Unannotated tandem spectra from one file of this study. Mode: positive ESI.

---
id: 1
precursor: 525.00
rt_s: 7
mass_to_charge: [341.2201, 323.1309, 436.0364, 244.0452, 507.0182, 315.1081, 227.0061, 314.0939, 408.0611]
abundance: [999, 100, 83, 59, 55, 26, 21, 19, 13]

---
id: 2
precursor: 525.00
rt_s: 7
mass_to_charge: [341.2200, 323.1309, 436.0363, 244.0450, 507.0182, 315.1081, 227.0061, 314.0939, 408.0610]
abundance: [999, 101, 83, 59, 55, 26, 21, 19, 13]

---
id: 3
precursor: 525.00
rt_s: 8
mass_to_charge: [341.2199, 323.1308, 436.0361, 244.0449, 507.0181, 315.1080, 227.0059, 314.0937, 408.0609]
abundance: [999, 101, 84, 59, 55, 26, 21, 19, 13]

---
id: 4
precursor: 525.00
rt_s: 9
mass_to_charge: [341.2195, 323.1307, 436.0360, 244.0445, 507.0183, 315.1078, 227.0056, 314.0937, 408.0608]
abundance: [999, 101, 84, 59, 55, 26, 21, 19, 13]

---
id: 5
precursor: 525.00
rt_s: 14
mass_to_charge: [341.2066, 323.1310, 436.0313, 244.0416, 507.0147, 315.1041, 227.0010, 314.0959, 408.0569]
abundance: [999, 102, 88, 60, 58, 25, 22, 18, 14]

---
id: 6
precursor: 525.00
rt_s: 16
mass_to_charge: [341.2841, 323.1322, 436.0304, 244.0406, 507.0137, 315.1044, 226.9984, 314.0982, 408.0578]
abundance: [999, 103, 93, 60, 59, 25, 23, 19, 15]

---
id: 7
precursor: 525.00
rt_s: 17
mass_to_charge: [341.2841, 323.1322, 436.0304, 244.0402, 507.0137, 315.1044, 226.9983, 314.0982, 408.0578]
abundance: [999, 103, 93, 60, 60, 25, 23, 19, 15]

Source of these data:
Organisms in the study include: Serratia, Stenotrophomonas, Pantoea, Xenorhabdus
Instrument: LTQ Velos
Preparation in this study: Bacterial isolates grown in culture with and without ferric iron, extracted, fractionated by HPLC, pooled peaks analysed by LC-MS/MS on LTQ Velos.
Study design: Bacteria isolated from the guts of cycad-feeding insects were screened for siderophores, including desferrioxamines, by GNPS molecular networking. Cultures were grown with and without ferric iron and HPLC-pooled peaks were analysed. The study compares siderophore chemistry across the genera Serratia, Pantoea and Stenotrophomonas.
This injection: material: bacterial culture extract
Data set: Desferrioxamine from 9 bacteria in insects that feed from cycads
